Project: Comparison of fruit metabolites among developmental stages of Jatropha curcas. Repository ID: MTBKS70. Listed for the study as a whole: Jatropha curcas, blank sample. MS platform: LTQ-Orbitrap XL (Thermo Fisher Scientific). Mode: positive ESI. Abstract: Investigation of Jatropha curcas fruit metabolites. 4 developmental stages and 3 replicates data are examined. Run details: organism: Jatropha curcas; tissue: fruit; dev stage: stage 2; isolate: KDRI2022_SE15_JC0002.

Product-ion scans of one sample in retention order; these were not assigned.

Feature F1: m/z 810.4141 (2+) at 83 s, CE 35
665.8663:7
666.5744:8
680.0720:54
681.0248:11
722.3546:8
722.9715:5
736.5984:100
737.5485:18
788.0800:17
801.7885:14
1065.4775:7
1164.4851:20
1165.4796:10
1221.5481:9

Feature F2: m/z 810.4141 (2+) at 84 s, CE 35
665.8626:8
666.5768:8
679.7958:25
680.5142:31
722.6707:11
736.5660:100
737.4876:23
788.0981:15
801.7566:24
802.5069:8
1065.4071:9
1164.4067:17
1165.4968:12
1221.4614:8

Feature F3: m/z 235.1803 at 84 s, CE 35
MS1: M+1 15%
86.0837:100
87.0443:53
151.0914:3
166.0714:28

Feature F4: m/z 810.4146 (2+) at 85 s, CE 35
666.0410:11
680.0175:49
681.1096:10
722.3846:6
723.2712:10
736.6004:100
737.5790:15
787.8711:9
788.5900:9
801.7145:16
1065.4686:8
1164.4016:20
1165.5258:11
1221.5425:7

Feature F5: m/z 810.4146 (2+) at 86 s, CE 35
666.0586:12
680.1246:53
681.1622:13
722.6436:11
736.6043:100
737.5805:21
787.9075:8
788.5970:10
801.8113:28
802.6388:7
1065.4425:8
1164.4084:19
1165.5431:11
1221.4355:8

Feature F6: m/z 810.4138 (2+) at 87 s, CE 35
665.8383:6
666.6339:10
679.8442:27
680.5676:27
722.5605:13
736.5927:100
737.5681:18
788.0583:15
793.3520:9
801.9318:14
1065.4185:9
1164.4849:20
1165.5229:12
1221.5127:7

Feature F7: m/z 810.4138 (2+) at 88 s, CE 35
665.8781:7
666.6207:8
679.8713:30
680.5544:28
723.1089:11
736.5442:100
737.5372:20
788.1425:17
801.7729:26
802.5206:7
1065.4214:9
1164.4299:18
1165.5304:11
1221.4792:7

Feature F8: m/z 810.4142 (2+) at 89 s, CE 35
666.0931:13
679.8095:26
680.5233:27
722.6660:14
736.5622:100
737.5683:22
788.0676:15
788.9860:5
793.1881:5
801.7537:14
1065.4557:9
1164.5256:21
1165.5143:12
1221.5621:6

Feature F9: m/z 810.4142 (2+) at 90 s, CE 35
665.8924:11
666.5787:12
680.0888:81
681.0967:20
722.6404:21
736.3256:94
737.0665:100
787.8459:11
788.6110:14
802.0800:42
1065.4475:14
1164.4148:30
1165.4961:18
1221.5286:12

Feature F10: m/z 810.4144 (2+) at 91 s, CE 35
666.0333:13
680.0710:56
681.0952:9
722.7062:12
736.5776:100
737.5590:21
787.8343:12
788.4467:5
801.7492:13
1065.4058:9
1164.4303:20
1165.5502:12
1221.4619:7
1222.5211:5

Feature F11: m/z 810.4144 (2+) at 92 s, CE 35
665.9645:8
666.5707:11
679.9159:18
680.5430:45
722.8061:11
736.3104:20
737.0472:100
788.2783:14
801.9218:17
802.6298:41
1066.4760:8
1164.4851:14
1165.4357:23
1222.5637:11

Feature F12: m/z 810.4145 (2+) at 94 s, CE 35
665.8558:7
666.5052:15
679.8782:27
680.4838:50
723.0818:15
736.3129:37
737.0643:100
788.2309:16
802.2057:71
1065.3660:7
1164.5615:19
1165.4868:23
1221.6184:8
1222.5771:9
